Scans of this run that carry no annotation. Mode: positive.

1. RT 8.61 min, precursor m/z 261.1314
83.049 = 8
88.024 = 9
95.085 = 10
123.082 = 9
125.058 = 7
146.975 = 8
160.087 = 11
161.992 = 12
199.055 = 13
201.115 = 15
205.052 = 11
221.877 = 8
255.052 = 7
261.134 = 100

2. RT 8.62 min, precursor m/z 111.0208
79.000 = 33
79.997 = 3
83.997 = 6
88.004 = 98
89.002 = 10
91.008 = 7
94.000 = 4
97.010 = 100
98.007 = 36
100.013 = 13
101.012 = 7
106.015 = 42
107.014 = 15
109.019 = 18

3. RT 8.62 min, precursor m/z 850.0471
123.042 = 14
181.086 = 13
197.078 = 7
227.926 = 10
236.960 = 13
245.938 = 10
256.959 = 10
299.925 = 9
451.966 = 9
655.974 = 9
675.990 = 10
807.998 = 100
808.991 = 21
850.050 = 15

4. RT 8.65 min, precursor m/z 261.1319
97.064 = 7
99.081 = 6
103.973 = 7
110.055 = 7
118.967 = 6
124.088 = 8
137.134 = 8
149.095 = 8
151.981 = 7
164.086 = 8
197.123 = 7
209.096 = 7
210.886 = 8
261.130 = 100

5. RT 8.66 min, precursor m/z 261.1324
83.048 = 9
95.052 = 7
100.089 = 7
138.101 = 6
173.012 = 9
183.102 = 7
189.069 = 8
192.982 = 8
218.987 = 6
225.051 = 7
240.112 = 7
245.108 = 11
245.198 = 7
261.135 = 100

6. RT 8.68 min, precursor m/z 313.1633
95.047 = 19
97.067 = 16
123.043 = 46
125.101 = 17
137.062 = 20
138.064 = 15
169.017 = 14
181.084 = 60
183.064 = 28
207.030 = 26
239.133 = 17
311.109 = 25
311.150 = 62
313.160 = 100

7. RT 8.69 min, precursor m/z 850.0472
123.043 = 8
137.056 = 10
181.083 = 7
212.915 = 8
225.934 = 8
227.926 = 18
245.942 = 9
248.917 = 10
251.094 = 7
655.973 = 11
675.979 = 17
807.997 = 100
809.005 = 23
847.583 = 7

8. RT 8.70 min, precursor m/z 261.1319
98.072 = 8
111.090 = 4
131.056 = 6
132.077 = 7
133.968 = 6
147.026 = 7
165.091 = 4
181.117 = 5
204.983 = 5
218.887 = 6
223.054 = 4
223.097 = 4
242.169 = 4
261.132 = 100

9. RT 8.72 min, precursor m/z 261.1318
101.059 = 10
105.071 = 9
115.971 = 11
121.099 = 7
123.083 = 8
168.978 = 7
174.968 = 7
195.137 = 8
202.877 = 9
204.009 = 9
214.985 = 11
217.865 = 10
244.139 = 8
261.134 = 100

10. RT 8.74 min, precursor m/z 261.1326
95.019 = 6
99.044 = 5
111.043 = 6
117.058 = 4
123.079 = 5
138.098 = 6
141.053 = 5
145.013 = 10
171.083 = 5
192.871 = 4
209.989 = 6
233.225 = 5
235.896 = 5
261.132 = 100

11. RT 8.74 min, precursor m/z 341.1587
83.086 = 36
99.046 = 32
111.039 = 31
111.080 = 33
121.101 = 32
123.041 = 55
137.060 = 35
169.086 = 38
193.084 = 40
209.078 = 35
237.112 = 44
255.123 = 33
339.148 = 52
341.160 = 100

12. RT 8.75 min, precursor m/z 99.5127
79.996 = 9
83.087 = 8
83.996 = 16
88.006 = 100
89.003 = 31
91.996 = 14
97.010 = 70
98.006 = 61

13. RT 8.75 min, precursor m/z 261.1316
83.084 = 7
99.082 = 8
126.962 = 8
147.084 = 10
177.986 = 6
189.067 = 6
199.001 = 6
214.167 = 8
230.841 = 7
233.900 = 5
241.888 = 8
261.133 = 100

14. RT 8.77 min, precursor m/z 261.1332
99.006 = 6
117.963 = 6
123.086 = 7
135.119 = 7
136.972 = 5
156.006 = 6
165.096 = 8
175.119 = 5
190.091 = 8
196.131 = 6
209.982 = 5
214.017 = 6
227.131 = 7
261.131 = 100

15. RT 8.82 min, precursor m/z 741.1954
147.065 = 20
167.058 = 23
221.088 = 20
225.043 = 26
239.093 = 25
281.053 = 26
299.062 = 100
300.063 = 22
355.072 = 25
359.030 = 26
415.038 = 21
429.090 = 38
503.113 = 18
504.116 = 17

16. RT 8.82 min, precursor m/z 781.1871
123.043 = 15
179.072 = 13
225.042 = 12
266.998 = 14
285.012 = 11
299.083 = 10
309.136 = 12
329.155 = 11
357.069 = 21
371.111 = 21
373.106 = 17
381.203 = 10
693.989 = 50
781.192 = 100

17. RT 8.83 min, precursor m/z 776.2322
137.059 = 40
207.033 = 56
223.065 = 39
225.045 = 59
267.000 = 56
281.050 = 65
299.060 = 52
355.071 = 74
356.066 = 43
357.062 = 43
359.028 = 42
371.103 = 100
373.100 = 45
693.993 = 75

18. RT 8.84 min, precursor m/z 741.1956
147.067 = 21
149.043 = 24
167.056 = 26
221.086 = 18
239.098 = 31
281.052 = 32
299.064 = 100
300.063 = 24
355.069 = 21
359.031 = 28
415.038 = 26
429.091 = 27
503.109 = 36
504.105 = 16

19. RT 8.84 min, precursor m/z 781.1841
101.059 = 19
123.042 = 47
197.080 = 21
207.036 = 23
285.017 = 25
299.065 = 20
324.189 = 22
381.189 = 42
397.185 = 23
399.187 = 21
694.001 = 53
736.043 = 25
779.392 = 22
781.188 = 100

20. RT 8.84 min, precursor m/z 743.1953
147.066 = 20
149.044 = 39
167.058 = 19
225.046 = 24
239.096 = 27
266.997 = 23
281.053 = 23
299.062 = 100
326.969 = 26
344.976 = 23
359.029 = 37
429.093 = 25
503.109 = 34
741.434 = 89

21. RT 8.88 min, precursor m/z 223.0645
96.938 = 28
97.068 = 38
121.030 = 26
125.077 = 36
137.967 = 27
165.164 = 28
189.164 = 35
191.005 = 100
192.999 = 32
200.976 = 66
207.032 = 58
209.015 = 59
221.113 = 26
223.062 = 29

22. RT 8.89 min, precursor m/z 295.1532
97.064 = 30
109.103 = 37
110.105 = 23
117.962 = 20
179.103 = 19
195.102 = 29
207.096 = 22
225.054 = 18
235.129 = 23
237.109 = 50
238.119 = 19
293.146 = 39
293.175 = 37
295.152 = 100

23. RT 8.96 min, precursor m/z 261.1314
115.053 = 6
125.021 = 5
127.079 = 6
133.103 = 4
154.988 = 2
159.115 = 5
165.162 = 5
168.956 = 3
170.015 = 4
173.040 = 5
189.066 = 5
244.104 = 4
259.139 = 4
261.131 = 100

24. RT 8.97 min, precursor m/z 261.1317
107.048 = 5
115.076 = 6
125.060 = 5
135.117 = 5
165.092 = 5
176.108 = 5
179.147 = 5
197.049 = 6
213.877 = 5
216.026 = 6
221.085 = 5
223.204 = 5
243.883 = 10
261.131 = 100

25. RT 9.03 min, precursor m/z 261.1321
121.107 = 5
125.029 = 5
155.107 = 6
162.976 = 7
164.907 = 4
165.169 = 8
183.103 = 4
185.808 = 6
206.128 = 6
217.156 = 9
219.127 = 5
233.105 = 5
243.168 = 10
261.132 = 100

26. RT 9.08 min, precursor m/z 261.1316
97.062 = 5
99.043 = 6
127.037 = 4
133.100 = 4
142.974 = 5
162.978 = 5
163.113 = 6
166.123 = 7
176.005 = 4
186.998 = 6
201.869 = 5
219.040 = 6
243.125 = 6
261.131 = 100

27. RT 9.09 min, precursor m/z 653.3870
95.085 = 6
123.043 = 7
137.059 = 13
181.086 = 8
293.174 = 6
307.156 = 6
319.116 = 6
329.163 = 6
330.166 = 7
341.157 = 13
345.155 = 10
651.317 = 9
651.352 = 6
653.388 = 100

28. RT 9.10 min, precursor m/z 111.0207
78.999 = 27
79.997 = 10
83.996 = 11
88.005 = 100
89.002 = 17
93.003 = 9
97.009 = 63
98.005 = 16
100.008 = 3
101.012 = 4
103.943 = 3
106.015 = 11
107.018 = 8
109.021 = 5

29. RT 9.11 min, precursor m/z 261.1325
81.070 = 5
109.099 = 4
123.050 = 4
123.080 = 4
123.119 = 4
152.082 = 5
186.106 = 4
194.123 = 6
201.127 = 5
210.032 = 4
221.149 = 5
245.096 = 5
245.227 = 4
261.134 = 100

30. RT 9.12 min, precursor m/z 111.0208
78.999 = 34
79.997 = 5
82.070 = 3
83.996 = 6
88.005 = 87
89.004 = 14
97.010 = 100
98.009 = 15
100.014 = 14
101.014 = 10
106.016 = 34
106.989 = 3
107.015 = 7
109.019 = 20

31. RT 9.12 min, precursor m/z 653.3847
83.087 = 7
121.069 = 8
123.042 = 11
181.084 = 8
197.075 = 8
209.080 = 13
251.134 = 9
259.170 = 8
263.160 = 7
311.144 = 13
311.298 = 15
329.151 = 10
650.425 = 12
653.388 = 100

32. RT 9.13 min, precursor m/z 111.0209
78.999 = 39
88.005 = 100
89.003 = 18
89.999 = 3
96.013 = 3
96.987 = 4
97.010 = 84
98.007 = 35
100.014 = 12
101.011 = 3
106.015 = 46
107.014 = 12
108.011 = 4
109.021 = 9

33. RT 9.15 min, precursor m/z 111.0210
79.000 = 45
79.997 = 7
88.005 = 87
89.002 = 16
90.866 = 3
97.010 = 100
98.004 = 14
98.999 = 4
100.013 = 29
101.012 = 4
101.120 = 3
106.016 = 44
107.011 = 10
109.020 = 20

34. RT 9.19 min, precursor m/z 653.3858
97.064 = 8
121.101 = 6
123.044 = 10
131.071 = 7
155.068 = 6
181.089 = 9
255.120 = 8
311.297 = 11
367.183 = 8
369.201 = 7
650.293 = 6
651.305 = 7
651.365 = 7
653.387 = 100

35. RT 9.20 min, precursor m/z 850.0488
97.065 = 11
123.041 = 11
207.919 = 7
212.917 = 7
227.926 = 13
245.939 = 8
325.159 = 6
397.188 = 8
451.949 = 6
543.951 = 7
675.982 = 12
808.000 = 100
808.997 = 27
850.061 = 10

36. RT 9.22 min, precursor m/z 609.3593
97.065 = 10
109.061 = 6
123.041 = 25
123.084 = 10
135.076 = 6
163.073 = 7
165.056 = 7
181.084 = 8
183.063 = 7
251.129 = 8
271.112 = 10
293.173 = 8
607.371 = 8
609.361 = 100

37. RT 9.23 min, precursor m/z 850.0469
113.060 = 7
123.042 = 10
137.058 = 9
227.928 = 11
228.912 = 6
245.938 = 10
248.915 = 6
251.127 = 5
299.930 = 6
319.939 = 6
431.943 = 5
675.976 = 10
808.002 = 100
809.003 = 31

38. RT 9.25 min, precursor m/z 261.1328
93.072 = 5
119.089 = 4
123.084 = 5
125.097 = 5
137.097 = 4
139.075 = 4
146.072 = 5
149.062 = 4
151.014 = 4
151.085 = 5
163.967 = 4
184.051 = 4
230.871 = 5
261.133 = 100

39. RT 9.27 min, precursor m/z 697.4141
105.001 = 6
109.097 = 5
123.043 = 9
191.069 = 6
195.102 = 9
237.110 = 11
311.297 = 22
312.296 = 7
385.180 = 6
429.307 = 9
694.341 = 7
695.370 = 14
695.415 = 7
697.414 = 100

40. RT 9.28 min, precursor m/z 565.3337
95.085 = 6
97.067 = 8
97.100 = 8
99.041 = 6
101.059 = 6
123.041 = 12
125.023 = 5
282.278 = 7
325.166 = 6
327.338 = 7
563.270 = 11
563.325 = 7
563.362 = 6
565.333 = 100

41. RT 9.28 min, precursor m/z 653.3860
83.085 = 11
97.066 = 12
99.044 = 7
121.100 = 9
123.041 = 11
123.082 = 10
151.074 = 9
283.262 = 8
295.151 = 7
307.153 = 11
311.297 = 12
379.179 = 7
650.343 = 9
653.388 = 100

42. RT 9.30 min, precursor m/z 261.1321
75.025 = 6
95.052 = 7
109.100 = 7
119.088 = 5
121.101 = 5
123.050 = 8
123.082 = 5
161.100 = 11
165.131 = 8
179.142 = 6
183.100 = 6
201.113 = 11
217.022 = 7
261.133 = 100

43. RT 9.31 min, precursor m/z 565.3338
85.066 = 9
123.044 = 15
123.079 = 12
123.120 = 8
151.149 = 8
179.108 = 7
197.080 = 8
221.111 = 10
223.095 = 8
282.280 = 8
291.164 = 8
310.312 = 12
563.256 = 13
565.336 = 100

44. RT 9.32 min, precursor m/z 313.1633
97.064 = 29
113.061 = 33
121.106 = 31
123.042 = 59
123.082 = 31
133.102 = 33
137.058 = 39
138.067 = 30
183.060 = 29
195.104 = 36
209.009 = 28
225.046 = 58
311.145 = 29
313.163 = 100

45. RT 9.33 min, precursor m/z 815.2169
123.042 = 54
123.080 = 29
149.045 = 25
181.085 = 29
182.089 = 28
197.080 = 49
239.096 = 53
267.002 = 23
281.054 = 31
285.016 = 39
299.061 = 57
329.165 = 25
355.067 = 100
811.403 = 24

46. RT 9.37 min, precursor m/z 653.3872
97.064 = 4
113.063 = 6
123.042 = 7
137.058 = 8
169.085 = 5
181.083 = 8
183.063 = 6
255.125 = 4
311.294 = 5
329.159 = 7
345.148 = 4
650.317 = 4
650.467 = 10
653.390 = 100

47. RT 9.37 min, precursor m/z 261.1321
115.076 = 7
125.985 = 7
139.005 = 6
148.966 = 7
165.098 = 7
177.997 = 7
183.102 = 19
216.890 = 5
217.064 = 9
227.170 = 5
228.120 = 6
236.236 = 7
238.881 = 9
261.129 = 100

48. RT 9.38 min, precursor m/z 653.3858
95.086 = 5
99.079 = 5
111.120 = 8
123.041 = 8
137.137 = 5
181.086 = 5
211.094 = 5
255.122 = 5
279.111 = 5
283.269 = 8
311.297 = 10
341.153 = 5
355.133 = 5
653.386 = 100

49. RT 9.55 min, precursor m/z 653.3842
95.086 = 4
111.081 = 4
115.077 = 4
123.119 = 4
157.087 = 6
169.084 = 4
215.132 = 4
283.118 = 4
283.266 = 5
339.139 = 4
353.162 = 4
650.645 = 4
651.322 = 4
653.388 = 100

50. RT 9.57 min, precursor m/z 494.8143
97.063 = 26
109.100 = 24
111.080 = 35
123.046 = 33
123.083 = 25
137.097 = 28
181.083 = 30
233.799 = 26
276.786 = 25
381.808 = 100
426.797 = 47
487.812 = 26
489.808 = 80
493.314 = 26

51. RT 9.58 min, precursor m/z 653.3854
85.027 = 4
97.066 = 10
109.067 = 5
115.076 = 5
119.086 = 5
123.041 = 6
124.085 = 5
179.106 = 7
211.093 = 4
235.131 = 4
237.114 = 6
283.260 = 8
345.180 = 4
653.391 = 100

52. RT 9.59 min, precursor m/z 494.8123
97.067 = 38
113.061 = 36
123.079 = 36
123.120 = 26
139.075 = 43
223.096 = 25
232.857 = 38
275.795 = 34
283.126 = 25
290.792 = 38
334.820 = 31
381.803 = 100
426.797 = 79
489.809 = 45

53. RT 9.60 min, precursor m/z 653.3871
101.059 = 7
115.076 = 6
124.088 = 6
125.064 = 6
153.054 = 8
166.096 = 6
173.013 = 6
251.126 = 6
255.120 = 7
329.161 = 10
335.144 = 7
345.151 = 6
651.372 = 6
653.384 = 100

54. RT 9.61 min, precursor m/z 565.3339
95.083 = 9
97.063 = 7
121.102 = 9
123.041 = 7
123.079 = 15
181.086 = 9
209.077 = 6
261.184 = 6
267.117 = 6
282.275 = 8
310.309 = 10
310.335 = 6
323.155 = 6
565.335 = 100

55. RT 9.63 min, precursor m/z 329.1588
95.085 = 13
97.066 = 14
113.061 = 12
123.078 = 15
137.060 = 16
155.113 = 14
181.086 = 14
183.064 = 14
197.077 = 13
239.085 = 12
255.121 = 16
263.889 = 14
327.144 = 13
329.156 = 100

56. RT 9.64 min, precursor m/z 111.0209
79.000 = 26
80.996 = 3
88.004 = 73
89.003 = 18
93.003 = 4
97.010 = 100
98.007 = 17
98.960 = 3
98.997 = 3
100.015 = 9
101.010 = 3
106.015 = 37
107.013 = 9
109.020 = 11

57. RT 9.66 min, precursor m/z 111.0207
78.999 = 40
79.999 = 4
83.998 = 12
84.994 = 5
88.004 = 82
89.002 = 26
97.010 = 100
98.008 = 23
98.999 = 6
100.014 = 14
101.011 = 7
106.016 = 40
107.015 = 4
109.020 = 16

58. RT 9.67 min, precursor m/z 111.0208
78.999 = 28
79.997 = 9
83.997 = 6
84.997 = 4
88.004 = 71
89.003 = 12
97.010 = 100
98.006 = 25
98.960 = 3
100.014 = 6
101.011 = 7
106.015 = 29
107.012 = 6
109.019 = 11

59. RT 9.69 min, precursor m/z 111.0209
79.001 = 17
79.998 = 8
83.997 = 6
88.005 = 93
89.003 = 18
90.002 = 6
93.005 = 4
97.010 = 100
98.008 = 23
100.015 = 14
101.010 = 9
106.016 = 33
107.012 = 5
109.018 = 13

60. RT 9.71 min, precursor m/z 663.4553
124.084 = 24
195.095 = 21
251.043 = 14
327.077 = 57
345.154 = 15
383.143 = 75
384.145 = 30
439.209 = 37
495.270 = 29
551.331 = 27
552.323 = 17
607.390 = 100
608.390 = 34
663.449 = 57

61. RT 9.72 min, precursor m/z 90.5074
75.946 = 9
78.998 = 12
84.995 = 8
88.005 = 100
89.002 = 21

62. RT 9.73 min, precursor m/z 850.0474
97.064 = 5
121.063 = 4
123.043 = 6
227.928 = 6
228.911 = 5
245.940 = 4
297.932 = 4
431.952 = 4
675.983 = 11
807.999 = 100
809.000 = 21
810.012 = 6
847.401 = 5
850.051 = 10

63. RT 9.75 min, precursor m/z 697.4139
99.046 = 6
99.120 = 9
101.060 = 6
123.041 = 12
123.079 = 5
174.992 = 5
179.106 = 7
185.083 = 5
236.131 = 5
311.290 = 10
343.173 = 7
381.188 = 5
429.299 = 6
697.416 = 100

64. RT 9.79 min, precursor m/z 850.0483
97.066 = 7
123.041 = 9
177.096 = 9
211.096 = 7
227.927 = 11
228.913 = 12
246.921 = 6
248.916 = 15
259.949 = 6
320.918 = 8
655.984 = 6
808.002 = 100
809.011 = 19
850.044 = 8

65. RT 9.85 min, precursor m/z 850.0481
99.046 = 4
107.087 = 4
123.083 = 4
227.925 = 5
228.912 = 7
236.962 = 4
245.938 = 13
248.921 = 5
543.962 = 5
563.973 = 4
675.973 = 5
808.000 = 100
809.006 = 18
850.043 = 5

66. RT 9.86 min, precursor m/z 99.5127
88.004 = 71
89.001 = 14
97.011 = 100
98.004 = 28

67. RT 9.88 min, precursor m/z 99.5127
78.998 = 27
88.004 = 100
89.002 = 48
91.004 = 19
97.007 = 26
98.007 = 30

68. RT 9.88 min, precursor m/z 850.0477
121.101 = 4
175.991 = 5
212.911 = 3
227.924 = 4
228.911 = 5
245.939 = 7
246.933 = 4
299.924 = 4
319.930 = 4
477.229 = 4
675.984 = 10
808.003 = 100
809.005 = 20
850.052 = 5

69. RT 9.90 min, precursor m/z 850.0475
123.044 = 7
209.124 = 4
225.932 = 5
227.934 = 7
228.912 = 6
245.935 = 7
247.937 = 4
319.928 = 5
655.983 = 5
675.976 = 11
676.990 = 5
808.002 = 100
808.997 = 27
850.043 = 9

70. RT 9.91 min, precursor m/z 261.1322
95.952 = 6
101.060 = 13
109.103 = 6
111.081 = 6
123.081 = 7
137.093 = 6
153.031 = 6
166.138 = 6
175.015 = 6
188.089 = 6
201.113 = 10
205.125 = 9
220.893 = 7
261.132 = 100

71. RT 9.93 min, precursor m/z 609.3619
99.045 = 9
109.105 = 7
113.060 = 6
123.045 = 10
123.079 = 6
123.118 = 6
167.070 = 6
193.090 = 6
195.100 = 6
197.083 = 6
215.128 = 5
271.128 = 6
607.331 = 7
609.360 = 100

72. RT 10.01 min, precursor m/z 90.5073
79.002 = 18
80.000 = 27
83.973 = 19
83.999 = 12
88.005 = 100
88.997 = 6

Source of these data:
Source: Eggerthella lenta
MS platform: maXis
Preparation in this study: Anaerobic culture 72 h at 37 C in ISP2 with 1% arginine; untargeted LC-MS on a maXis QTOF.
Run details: method: maXis; setting: anaerobic, 37 C; strain: DSM11767; medium: ISP2 with 1% arginine; time: 72 h
Dataset: UCSF E lenta cultures of 30 isolates
Keywords: culture
Repository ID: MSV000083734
